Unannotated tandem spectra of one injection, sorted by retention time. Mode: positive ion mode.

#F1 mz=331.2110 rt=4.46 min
"Ion m/z","I(rel)"
"61.965","18"
"96.089","24"
"121.011","25"
"133.056","25"
"159.069","26"
"162.134","24"
"189.042","18"
"191.008","24"
"195.221","23"
"196.025","23"
"200.114","21"
"201.884","20"
"207.032","24"
"208.024","18"
"214.917","26"
"224.070","18"
"265.081","20"
"265.124","18"
"267.710","21"
"271.062","18"
"272.111","19"
"290.755","27"
"299.028","24"
"302.961","25"
"312.909","20"
"314.839","21"
"329.191","25"
"331.214","100"

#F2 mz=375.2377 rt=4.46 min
"Ion m/z","I(rel)"
"112.076","17"
"129.058","20"
"152.066","22"
"166.996","16"
"171.039","20"
"185.077","17"
"190.080","20"
"233.097","20"
"234.146","17"
"234.901","16"
"247.043","17"
"263.088","20"
"269.013","16"
"283.139","15"
"285.013","19"
"289.110","17"
"291.899","17"
"300.936","20"
"301.130","19"
"318.867","17"
"324.087","16"
"358.816","16"
"358.888","15"
"358.922","19"
"371.231","16"
"372.884","15"
"373.221","29"
"375.236","100"

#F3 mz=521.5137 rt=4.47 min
"Ion m/z","I(rel)"
"121.026","45"
"142.956","45"
"150.962","43"
"154.937","44"
"157.856","50"
"165.061","48"
"173.010","57"
"180.000","43"
"238.950","54"
"291.125","44"
"299.073","46"
"310.967","50"
"311.893","44"
"329.988","50"
"336.974","47"
"350.976","44"
"371.043","45"
"395.488","100"
"401.417","52"
"407.772","43"
"417.072","44"
"418.083","48"
"426.813","44"
"441.183","48"
"454.929","48"
"459.239","47"
"460.506","43"
"503.304","53"

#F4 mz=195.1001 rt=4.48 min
"Ion m/z","I(rel)"
"109.057","32"
"114.968","30"
"116.927","38"
"118.924","43"
"119.926","26"
"119.963","39"
"120.939","29"
"120.955","28"
"130.986","28"
"131.002","36"
"132.963","43"
"134.941","42"
"135.012","36"
"137.027","38"
"138.955","60"
"150.970","33"
"151.024","38"
"154.986","35"
"156.970","43"
"164.931","43"
"165.018","37"
"165.995","41"
"170.964","82"
"173.982","49"
"174.948","32"
"174.975","100"
"179.960","47"
"193.000","41"

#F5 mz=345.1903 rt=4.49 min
"Ion m/z","I(rel)"
"94.950","49"
"95.087","45"
"109.065","49"
"128.894","55"
"131.004","46"
"141.077","66"
"146.094","47"
"147.086","59"
"149.104","60"
"151.009","69"
"169.102","53"
"175.051","48"
"198.096","49"
"206.990","49"
"227.044","48"
"227.881","49"
"229.008","53"
"230.992","46"
"234.030","68"
"244.123","48"
"244.207","46"
"271.148","79"
"272.872","45"
"273.171","100"
"299.204","60"
"308.049","50"
"315.853","48"
"345.189","55"

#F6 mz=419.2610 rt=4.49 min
"Ion m/z","I(rel)"
"59.966","17"
"130.858","23"
"143.006","25"
"149.095","19"
"152.950","23"
"159.085","20"
"164.985","25"
"203.095","21"
"203.143","20"
"211.147","21"
"237.111","24"
"250.959","20"
"256.916","22"
"259.065","18"
"274.886","26"
"280.060","21"
"287.125","18"
"328.952","21"
"341.886","20"
"355.239","21"
"355.288","18"
"363.904","31"
"365.157","26"
"373.141","19"
"377.058","21"
"405.875","18"
"414.902","21"
"419.257","100"

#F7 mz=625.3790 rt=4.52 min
"Ion m/z","I(rel)"
"130.979","83"
"178.100","86"
"195.038","74"
"195.113","76"
"197.129","72"
"210.086","71"
"255.099","71"
"263.127","71"
"270.081","88"
"291.155","86"
"295.122","91"
"323.858","81"
"365.153","93"
"377.027","90"
"386.034","81"
"387.140","93"
"391.358","100"
"391.979","93"
"426.978","71"
"432.195","88"
"432.522","78"
"438.102","79"
"444.103","71"
"487.702","83"
"501.757","88"
"549.293","78"
"567.297","71"
"617.601","79"

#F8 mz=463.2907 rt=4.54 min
"Ion m/z","I(rel)"
"108.059","17"
"135.045","18"
"143.008","23"
"161.100","17"
"183.116","22"
"201.006","19"
"214.058","17"
"244.969","17"
"249.126","20"
"253.102","22"
"253.153","17"
"264.981","22"
"268.951","17"
"269.980","19"
"274.122","17"
"278.047","19"
"291.084","17"
"319.159","18"
"321.083","17"
"332.184","19"
"337.153","24"
"341.244","19"
"353.196","21"
"362.127","17"
"377.977","19"
"420.091","21"
"447.361","17"
"463.288","100"

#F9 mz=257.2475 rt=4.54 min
"Ion m/z","I(rel)"
"110.974","25"
"120.954","31"
"141.051","25"
"144.001","40"
"145.072","28"
"147.871","41"
"155.068","24"
"158.930","23"
"167.927","30"
"170.963","25"
"177.915","24"
"190.009","32"
"198.913","28"
"203.932","30"
"207.030","27"
"210.088","27"
"218.927","30"
"225.041","100"
"226.047","32"
"231.933","27"
"232.109","24"
"234.945","39"
"236.947","28"
"237.943","33"
"248.935","58"
"250.934","23"
"252.941","27"
"254.021","35"

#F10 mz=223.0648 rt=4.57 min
"Ion m/z","I(rel)"
"116.928","8"
"117.048","6"
"119.000","9"
"133.016","10"
"137.006","8"
"149.050","9"
"151.025","7"
"156.975","6"
"162.970","14"
"164.982","9"
"169.034","26"
"173.798","7"
"178.962","8"
"178.991","9"
"180.976","7"
"189.019","8"
"191.000","92"
"192.001","27"
"192.997","9"
"194.996","12"
"196.973","18"
"198.961","11"
"198.986","9"
"207.031","35"
"209.011","100"
"210.011","14"
"211.011","8"
"214.983","8"

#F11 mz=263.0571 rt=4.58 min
"Ion m/z","I(rel)"
"91.056","64"
"91.912","47"
"101.949","45"
"120.991","49"
"124.993","48"
"133.012","48"
"133.035","48"
"134.016","45"
"137.009","54"
"149.044","100"
"151.009","55"
"151.029","51"
"160.997","44"
"162.063","43"
"165.867","49"
"169.034","53"
"187.934","49"
"192.964","43"
"193.029","53"
"193.132","49"
"207.055","55"
"207.927","45"
"217.080","56"
"221.124","46"
"224.997","44"
"230.926","51"
"241.042","46"
"261.050","50"

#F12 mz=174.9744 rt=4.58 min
"Ion m/z","I(rel)"
"92.951","35"
"104.960","33"
"107.054","30"
"115.053","20"
"117.037","35"
"120.956","38"
"122.946","36"
"132.964","28"
"133.079","38"
"134.943","39"
"134.978","39"
"138.956","55"
"140.961","36"
"142.075","41"
"146.114","31"
"149.985","28"
"154.084","28"
"156.177","17"
"156.964","35"
"158.972","37"
"159.098","36"
"170.961","21"
"174.974","100"

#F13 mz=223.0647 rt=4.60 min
"Ion m/z","I(rel)"
"118.999","13"
"133.014","18"
"134.018","8"
"138.962","10"
"151.023","21"
"152.026","8"
"153.003","9"
"155.024","8"
"161.043","7"
"162.972","18"
"164.984","11"
"169.032","19"
"171.015","11"
"179.961","10"
"180.947","7"
"180.978","11"
"188.988","8"
"189.021","13"
"191.001","86"
"192.002","12"
"194.995","11"
"196.973","26"
"207.033","30"
"208.029","10"
"209.010","100"
"210.016","29"
"211.008","25"
"214.984","7"

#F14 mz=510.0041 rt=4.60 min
"Ion m/z","I(rel)"
"91.050","23"
"94.074","23"
"107.081","29"
"119.057","31"
"135.040","22"
"153.029","29"
"176.071","23"
"205.061","26"
"239.089","23"
"261.114","24"
"283.176","31"
"293.137","23"
"297.020","29"
"297.151","22"
"313.053","23"
"319.183","24"
"328.951","23"
"334.053","30"
"338.052","27"
"348.938","24"
"368.817","42"
"369.046","31"
"388.867","25"
"401.070","31"
"419.215","25"
"422.789","23"
"433.084","28"
"507.311","100"

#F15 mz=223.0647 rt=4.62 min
"Ion m/z","I(rel)"
"115.002","7"
"118.998","6"
"133.013","9"
"133.988","6"
"135.032","6"
"137.007","8"
"151.025","15"
"162.987","8"
"164.981","11"
"169.035","14"
"171.015","8"
"178.964","16"
"179.968","8"
"180.976","10"
"188.815","6"
"189.022","10"
"191.001","82"
"192.000","13"
"193.986","5"
"196.974","15"
"197.979","7"
"199.995","11"
"207.030","21"
"208.031","6"
"209.011","100"
"210.012","19"
"211.005","14"
"214.983","14"

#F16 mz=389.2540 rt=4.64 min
"Ion m/z","I(rel)"
"115.064","11"
"121.030","11"
"124.017","10"
"124.929","10"
"126.020","12"
"127.040","11"
"149.016","12"
"149.097","16"
"153.051","10"
"158.071","13"
"196.070","10"
"207.037","11"
"223.008","11"
"225.043","17"
"238.870","11"
"263.956","12"
"283.006","14"
"286.889","12"
"292.041","11"
"296.907","13"
"301.067","10"
"306.829","12"
"308.213","12"
"313.169","11"
"346.853","13"
"350.864","14"
"373.229","11"
"389.249","100"

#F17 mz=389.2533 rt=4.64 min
"Ion m/z","I(rel)"
"86.892","8"
"111.020","7"
"111.042","7"
"120.048","7"
"143.079","6"
"154.089","6"
"156.925","10"
"181.031","7"
"195.110","7"
"201.116","8"
"207.048","7"
"211.026","7"
"213.901","9"
"224.067","7"
"225.020","6"
"225.042","13"
"227.011","6"
"228.118","8"
"240.101","7"
"259.078","7"
"265.149","6"
"284.097","7"
"300.998","6"
"301.119","7"
"321.076","7"
"322.963","7"
"373.199","7"
"389.248","100"

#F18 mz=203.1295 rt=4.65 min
"Ion m/z","I(rel)"
"47.071","43"
"95.088","34"
"97.060","21"
"97.993","36"
"110.980","34"
"113.044","64"
"117.935","35"
"118.005","58"
"120.949","100"
"122.100","9"
"130.967","27"
"141.067","43"
"143.063","43"
"151.966","41"
"155.045","64"
"155.152","15"
"156.980","26"
"159.032","36"
"171.015","48"
"172.031","12"
"174.982","43"
"177.967","45"
"190.953","57"
"191.060","27"
"192.092","36"
"195.035","45"
"196.925","38"

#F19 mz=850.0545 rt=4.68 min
"Ion m/z","I(rel)"
"153.980","22"
"192.117","34"
"287.165","25"
"317.941","22"
"319.941","26"
"416.110","22"
"464.946","34"
"553.224","23"
"560.963","25"
"563.966","22"
"563.978","35"
"565.309","28"
"584.090","28"
"594.351","23"
"596.510","27"
"625.990","31"
"627.972","24"
"628.226","22"
"629.118","22"
"665.817","22"
"666.141","25"
"675.970","36"
"699.160","27"
"705.388","28"
"760.212","29"
"792.013","25"
"808.002","100"
"809.011","37"

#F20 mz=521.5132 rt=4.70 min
"Ion m/z","I(rel)"
"149.058","77"
"175.033","77"
"185.952","83"
"236.923","65"
"241.913","65"
"241.944","80"
"251.075","65"
"253.131","71"
"263.954","78"
"265.078","67"
"292.055","72"
"346.983","83"
"354.662","68"
"373.952","94"
"375.045","78"
"395.665","80"
"398.018","90"
"399.010","71"
"399.185","75"
"403.830","70"
"404.478","90"
"409.166","68"
"426.213","70"
"426.435","78"
"433.931","100"
"454.932","68"
"471.818","68"
"500.306","67"

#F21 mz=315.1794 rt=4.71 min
"Ion m/z","I(rel)"
"132.939","38"
"134.943","33"
"159.117","42"
"161.060","37"
"190.994","35"
"195.035","36"
"207.034","75"
"210.019","36"
"217.080","38"
"220.188","34"
"223.059","33"
"225.041","100"
"226.046","35"
"227.021","54"
"227.098","35"
"243.056","36"
"243.105","37"
"244.922","47"
"246.100","39"
"255.980","38"
"266.008","40"
"267.005","54"
"267.984","42"
"268.049","53"
"276.914","64"
"284.949","33"
"297.905","41"
"315.177","50"

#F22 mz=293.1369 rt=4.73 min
"Ion m/z","I(rel)"
"114.949","46"
"117.071","59"
"128.057","43"
"134.948","100"
"153.130","44"
"166.054","48"
"173.929","40"
"177.016","43"
"177.869","45"
"182.874","44"
"192.966","40"
"196.114","49"
"201.071","51"
"209.101","43"
"211.017","41"
"215.019","55"
"223.927","39"
"224.088","43"
"229.041","48"
"234.079","44"
"234.953","41"
"234.977","44"
"243.009","46"
"245.066","52"
"248.144","54"
"248.941","40"
"266.073","43"
"293.140","42"

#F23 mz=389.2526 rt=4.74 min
"Ion m/z","I(rel)"
"121.083","10"
"136.918","9"
"139.048","10"
"145.099","10"
"147.040","9"
"149.025","17"
"163.004","9"
"171.091","10"
"191.107","10"
"211.098","10"
"214.055","11"
"225.046","16"
"226.849","11"
"228.055","11"
"237.934","12"
"245.075","12"
"268.974","10"
"278.100","11"
"280.996","10"
"283.809","10"
"287.051","10"
"303.055","11"
"320.040","11"
"325.990","12"
"330.219","10"
"350.855","11"
"387.238","41"
"389.247","100"

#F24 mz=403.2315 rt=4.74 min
"Ion m/z","I(rel)"
"91.059","17"
"156.841","18"
"171.059","41"
"185.112","16"
"191.019","17"
"196.042","17"
"197.051","21"
"203.010","17"
"213.081","16"
"221.074","18"
"259.062","16"
"265.140","17"
"268.169","16"
"269.082","18"
"273.171","17"
"282.277","24"
"292.800","19"
"296.962","17"
"313.046","17"
"326.145","17"
"331.208","100"
"331.249","17"
"343.012","16"
"347.952","17"
"362.021","17"
"399.785","20"
"401.198","16"
"403.226","42"

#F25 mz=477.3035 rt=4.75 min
"Ion m/z","I(rel)"
"137.102","29"
"151.131","25"
"156.082","24"
"170.057","29"
"207.026","24"
"211.026","24"
"213.120","29"
"219.059","33"
"233.125","35"
"236.137","25"
"237.250","26"
"254.972","30"
"270.980","26"
"275.150","35"
"300.930","24"
"302.985","28"
"323.157","24"
"344.978","28"
"357.074","25"
"371.235","29"
"372.911","25"
"396.266","26"
"401.963","37"
"419.273","24"
"450.039","23"
"457.213","28"
"475.328","28"
"477.299","100"

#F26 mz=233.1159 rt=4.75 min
"Ion m/z","I(rel)"
"107.933","33"
"119.015","34"
"120.974","33"
"121.083","47"
"121.995","34"
"123.009","51"
"127.031","43"
"132.051","55"
"133.019","36"
"133.049","34"
"134.101","43"
"134.934","46"
"138.964","40"
"149.048","32"
"151.031","40"
"153.034","35"
"156.062","36"
"163.906","55"
"168.048","39"
"168.066","31"
"168.925","100"
"169.050","46"
"183.040","44"
"198.916","45"
"206.076","33"
"207.090","35"
"210.934","38"
"218.136","33"

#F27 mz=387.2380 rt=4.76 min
"Ion m/z","I(rel)"
"107.106","10"
"147.113","12"
"149.015","13"
"156.082","10"
"159.120","13"
"179.070","14"
"207.027","22"
"207.113","10"
"209.012","12"
"211.110","11"
"217.036","13"
"227.026","13"
"246.981","11"
"264.053","19"
"264.089","16"
"271.154","11"
"289.143","12"
"293.958","11"
"297.181","11"
"308.063","11"
"320.882","10"
"326.220","11"
"335.916","13"
"341.945","10"
"347.057","12"
"367.188","11"
"381.115","13"
"387.236","100"

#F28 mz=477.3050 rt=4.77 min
"Ion m/z","I(rel)"
"115.085","24"
"116.071","23"
"133.088","26"
"158.977","26"
"188.076","25"
"191.002","24"
"208.928","23"
"225.038","24"
"231.034","24"
"235.117","26"
"277.060","27"
"287.162","26"
"295.200","23"
"299.183","25"
"307.143","24"
"331.209","25"
"352.098","24"
"356.023","23"
"368.145","23"
"387.160","24"
"392.215","22"
"397.082","24"
"419.011","29"
"428.454","29"
"463.100","25"
"463.892","27"
"475.284","25"
"477.307","100"

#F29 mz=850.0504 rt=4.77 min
"Ion m/z","I(rel)"
"103.875","25"
"177.098","22"
"198.990","24"
"210.934","30"
"212.908","28"
"237.949","28"
"237.986","30"
"242.071","24"
"285.097","24"
"287.071","25"
"295.135","29"
"316.040","22"
"350.711","25"
"434.704","25"
"475.540","32"
"484.129","24"
"529.157","23"
"531.213","28"
"574.094","23"
"583.960","24"
"614.802","22"
"645.094","22"
"654.954","24"
"675.964","25"
"711.825","24"
"808.000","100"
"809.002","24"
"809.018","51"

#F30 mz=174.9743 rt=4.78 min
"Ion m/z","I(rel)"
"71.100","33"
"98.983","29"
"108.094","41"
"116.994","40"
"120.958","36"
"121.028","47"
"124.980","40"
"132.965","43"
"133.988","47"
"138.096","45"
"138.946","79"
"138.969","50"
"140.954","52"
"142.939","59"
"144.907","46"
"147.036","40"
"152.948","36"
"156.960","41"
"156.990","30"
"158.063","41"
"158.970","53"
"162.912","38"
"167.070","44"
"168.959","33"
"171.026","37"
"172.968","44"
"173.102","42"
"174.975","100"

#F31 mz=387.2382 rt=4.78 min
"Ion m/z","I(rel)"
"99.088","37"
"124.998","38"
"136.923","31"
"145.101","34"
"149.992","33"
"165.962","32"
"169.037","34"
"173.068","32"
"183.059","32"
"192.975","34"
"196.067","32"
"215.136","33"
"219.082","34"
"223.002","38"
"230.189","38"
"232.027","31"
"241.932","33"
"259.046","30"
"263.130","39"
"263.895","39"
"269.095","32"
"276.964","38"
"286.014","32"
"292.167","35"
"299.054","32"
"306.902","35"
"345.980","32"
"387.235","100"

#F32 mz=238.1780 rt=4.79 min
"Ion m/z","I(rel)"
"56.008","39"
"111.047","27"
"114.949","37"
"118.065","24"
"120.074","41"
"121.100","30"
"136.049","31"
"137.053","25"
"138.971","32"
"145.036","34"
"148.823","34"
"148.990","28"
"159.032","30"
"167.059","34"
"168.059","30"
"168.918","27"
"168.996","35"
"170.984","24"
"174.977","28"
"178.044","30"
"180.085","39"
"182.927","27"
"192.942","32"
"195.054","100"
"207.984","25"
"223.048","56"
"234.941","27"

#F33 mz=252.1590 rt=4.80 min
"Ion m/z","I(rel)"
"86.911","22"
"119.005","29"
"121.033","25"
"121.105","26"
"128.988","26"
"140.985","24"
"150.019","30"
"180.927","23"
"185.039","22"
"188.938","22"
"191.051","22"
"194.924","27"
"198.928","38"
"198.954","29"
"204.995","25"
"208.124","22"
"208.923","40"
"210.169","27"
"216.930","23"
"218.953","22"
"219.059","26"
"225.074","25"
"231.948","29"
"233.173","29"
"234.950","100"
"234.989","24"
"235.950","47"
"237.146","23"

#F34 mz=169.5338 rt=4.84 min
"Ion m/z","I(rel)"
"82.944","14"
"96.134","22"
"99.926","29"
"104.958","29"
"114.951","96"
"114.970","29"
"116.931","36"
"130.986","28"
"131.920","29"
"132.960","100"
"133.021","44"
"134.938","31"
"135.008","25"
"136.951","21"
"139.065","25"
"149.010","23"
"150.966","30"
"151.021","17"
"152.973","34"
"153.014","25"

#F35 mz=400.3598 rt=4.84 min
"Ion m/z","I(rel)"
"63.934","53"
"117.086","46"
"170.974","49"
"172.146","74"
"173.153","72"
"174.935","51"
"186.126","44"
"187.153","49"
"194.095","46"
"209.095","44"
"212.099","60"
"224.106","47"
"255.160","43"
"281.156","43"
"283.130","46"
"299.910","61"
"302.104","50"
"310.956","45"
"312.941","43"
"315.044","46"
"322.960","45"
"328.992","44"
"341.049","48"
"343.014","60"
"350.890","66"
"366.244","48"
"380.968","46"
"382.353","100"

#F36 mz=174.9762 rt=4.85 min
"Ion m/z","I(rel)"
"85.926","36"
"106.989","24"
"108.015","29"
"114.955","34"
"114.970","6"
"119.074","24"
"120.954","29"
"121.033","30"
"124.973","29"
"126.863","9"
"128.869","13"
"133.079","18"
"134.938","100"
"135.005","30"
"138.946","25"
"139.948","34"
"144.965","24"
"148.995","29"
"150.975","21"
"153.951","31"
"154.994","31"
"156.965","49"
"157.008","21"
"158.985","12"
"159.100","7"
"160.957","29"
"167.940","32"
"168.965","34"

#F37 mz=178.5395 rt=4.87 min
"Ion m/z","I(rel)"
"48.978","41"
"72.957","28"
"74.012","32"
"97.132","31"
"99.929","37"
"100.036","29"
"105.005","29"
"114.955","100"
"116.979","28"
"122.950","34"
"130.979","37"
"132.961","29"
"133.017","35"
"133.965","27"
"140.966","49"
"144.912","38"
"146.997","39"
"147.086","33"
"149.000","34"
"151.017","28"
"154.991","39"
"158.028","35"
"159.080","37"
"160.082","29"
"164.980","29"
"168.995","30"
"169.049","46"
"172.937","26"

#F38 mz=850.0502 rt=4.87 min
"Ion m/z","I(rel)"
"177.117","23"
"209.078","21"
"225.128","21"
"238.953","25"
"241.088","22"
"331.094","23"
"354.239","24"
"355.971","28"
"356.954","24"
"375.893","22"
"389.931","24"
"448.964","22"
"451.952","22"
"453.094","23"
"543.961","24"
"545.502","25"
"557.714","30"
"575.567","23"
"623.843","27"
"640.456","25"
"675.980","23"
"711.772","35"
"738.863","25"
"766.393","24"
"808.008","100"
"808.987","30"
"809.040","22"
"833.988","30"

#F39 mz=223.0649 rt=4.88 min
"Ion m/z","I(rel)"
"115.003","6"
"119.000","8"
"133.014","18"
"134.013","5"
"137.006","6"
"151.024","19"
"162.968","10"
"164.984","8"
"166.985","6"
"169.039","6"
"175.979","6"
"176.984","6"
"178.965","17"
"180.980","13"
"189.020","7"
"191.001","52"
"192.002","18"
"193.000","7"
"194.997","5"
"196.976","16"
"197.973","5"
"198.988","6"
"207.031","27"
"208.031","8"
"209.011","100"
"210.013","15"
"211.009","11"
"214.983","7"

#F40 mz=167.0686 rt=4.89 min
"Ion m/z","I(rel)"
"104.047","43"
"112.144","57"
"114.950","32"
"131.004","20"
"132.964","62"
"133.008","93"
"134.950","58"
"142.982","54"
"149.044","71"
"151.022","100"
"152.946","24"
"161.042","41"

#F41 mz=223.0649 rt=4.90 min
"Ion m/z","I(rel)"
"118.998","9"
"133.014","14"
"135.033","5"
"137.007","6"
"151.023","30"
"153.009","8"
"155.020","5"
"160.953","5"
"162.969","9"
"164.984","6"
"169.034","8"
"170.032","6"
"171.013","6"
"178.962","9"
"180.942","7"
"180.980","13"
"189.020","6"
"191.001","100"
"192.002","13"
"193.002","6"
"194.995","6"
"196.976","20"
"198.953","4"
"207.031","46"
"208.031","12"
"209.011","91"
"210.009","15"
"211.007","11"

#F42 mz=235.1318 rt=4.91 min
"Ion m/z","I(rel)"
"86.108","65"
"97.994","53"
"98.977","34"
"112.971","52"
"114.947","39"
"117.060","73"
"132.946","38"
"134.943","45"
"150.960","46"
"151.031","52"
"152.030","45"
"152.194","52"
"167.055","45"
"168.924","100"
"169.009","44"
"170.961","45"
"173.068","41"
"174.959","39"
"174.988","37"
"176.940","56"
"177.011","56"
"178.082","60"
"185.012","34"
"199.928","44"
"201.128","40"
"212.919","54"
"216.926","49"
"224.070","38"

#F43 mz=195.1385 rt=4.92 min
"Ion m/z","I(rel)"
"48.042","26"
"60.058","50"
"99.864","53"
"100.927","34"
"109.962","46"
"115.055","37"
"119.081","45"
"124.987","23"
"132.971","36"
"133.033","42"
"136.986","43"
"137.101","36"
"138.950","46"
"138.961","40"
"138.971","40"
"145.950","36"
"146.927","50"
"150.063","55"
"151.021","40"
"156.958","100"
"161.158","32"
"167.842","24"
"169.073","49"
"170.968","44"
"172.180","8"
"174.971","86"

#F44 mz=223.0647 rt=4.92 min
"Ion m/z","I(rel)"
"118.998","12"
"133.014","11"
"151.025","16"
"153.001","7"
"155.018","6"
"161.954","8"
"162.969","6"
"164.983","8"
"169.034","5"
"175.980","5"
"178.964","8"
"180.940","5"
"180.979","10"
"181.980","5"
"189.022","10"
"191.002","68"
"192.002","12"
"192.999","5"
"196.975","13"
"198.953","6"
"205.902","5"
"207.032","42"
"208.031","7"
"209.011","100"
"210.011","20"
"210.991","6"
"211.014","7"
"214.986","7"

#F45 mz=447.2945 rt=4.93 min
"Ion m/z","I(rel)"
"102.073","5"
"111.068","4"
"135.075","4"
"176.977","5"
"196.070","4"
"202.107","4"
"202.956","4"
"205.007","4"
"205.976","4"
"207.039","6"
"209.064","4"
"223.059","4"
"225.068","4"
"235.123","4"
"263.075","4"
"284.966","4"
"313.191","4"
"319.127","4"
"326.968","4"
"332.855","4"
"338.900","4"
"347.161","4"
"358.022","4"
"362.971","5"
"391.098","4"
"394.949","4"
"445.197","4"
"447.290","100"

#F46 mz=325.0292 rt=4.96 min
"Ion m/z","I(rel)"
"114.952","93"
"122.853","75"
"127.945","54"
"132.966","93"
"139.007","49"
"148.995","52"
"149.051","59"
"152.995","65"
"160.022","60"
"187.030","61"
"199.007","57"
"208.957","47"
"223.020","51"
"246.961","85"
"248.939","54"
"254.959","53"
"268.006","67"
"270.989","100"
"271.848","49"
"271.982","63"
"278.007","50"
"280.996","76"
"294.927","48"
"298.991","46"
"299.024","55"
"307.080","55"
"315.040","80"
"317.029","52"

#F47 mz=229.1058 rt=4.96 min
"Ion m/z","I(rel)"
"110.972","47"
"115.011","69"
"116.006","64"
"116.925","59"
"118.992","44"
"129.022","47"
"130.027","50"
"131.040","60"
"133.046","63"
"149.044","100"
"149.080","47"
"149.907","48"
"150.050","51"
"152.022","50"
"154.981","58"
"156.102","60"
"163.062","50"
"166.942","100"
"167.056","82"
"176.929","46"
"179.001","46"
"184.874","47"
"193.063","44"
"194.076","46"
"199.007","47"
"199.063","58"
"211.998","56"
"224.995","61"

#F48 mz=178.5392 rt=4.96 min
"Ion m/z","I(rel)"
"75.971","59"
"99.928","60"
"100.933","41"
"116.927","56"
"120.952","49"
"121.035","56"
"125.011","56"
"129.070","45"
"132.966","100"
"136.988","41"
"140.963","44"
"146.082","51"
"146.978","64"
"148.994","64"
"149.046","47"
"150.971","51"
"151.029","53"
"158.965","43"
"162.935","41"
"164.951","55"
"168.975","40"
"173.953","66"

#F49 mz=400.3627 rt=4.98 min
"Ion m/z","I(rel)"
"105.068","63"
"109.109","58"
"137.130","45"
"147.120","45"
"161.017","58"
"165.128","51"
"171.859","48"
"172.151","82"
"173.151","100"
"187.065","57"
"206.076","50"
"210.218","48"
"217.103","53"
"230.077","52"
"245.097","47"
"270.892","58"
"298.036","44"
"308.972","51"
"319.066","48"
"325.990","49"
"328.960","56"
"343.003","53"
"346.958","46"
"346.985","52"
"361.015","79"
"369.016","55"
"382.344","80"
"383.357","53"

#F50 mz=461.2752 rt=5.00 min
"Ion m/z","I(rel)"
"99.060","28"
"137.028","29"
"172.148","22"
"186.997","23"
"188.081","21"
"211.049","23"
"213.108","25"
"244.089","24"
"255.144","24"
"264.060","21"
"265.043","21"
"284.959","24"
"299.056","22"
"301.075","22"
"315.143","22"
"332.210","23"
"339.201","23"
"340.990","22"
"355.967","23"
"359.016","21"
"359.276","22"
"382.950","21"
"388.981","25"
"389.249","100"
"390.260","21"
"403.335","28"
"405.230","21"
"459.279","24"

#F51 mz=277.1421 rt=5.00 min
"Ion m/z","I(rel)"
"52.923","50"
"107.083","39"
"121.061","50"
"134.945","43"
"139.004","38"
"140.996","46"
"141.056","41"
"149.028","44"
"168.921","47"
"170.088","42"
"173.091","41"
"175.106","45"
"175.934","47"
"182.108","43"
"183.081","45"
"184.010","100"
"190.950","41"
"191.189","41"
"199.100","38"
"211.934","41"
"234.952","72"
"236.944","41"
"237.146","41"
"241.076","45"
"245.072","48"
"248.116","42"
"253.112","43"
"266.967","40"

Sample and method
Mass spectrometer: maXis
Run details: run type: blank
Dataset: ICBG Stuffs Upload
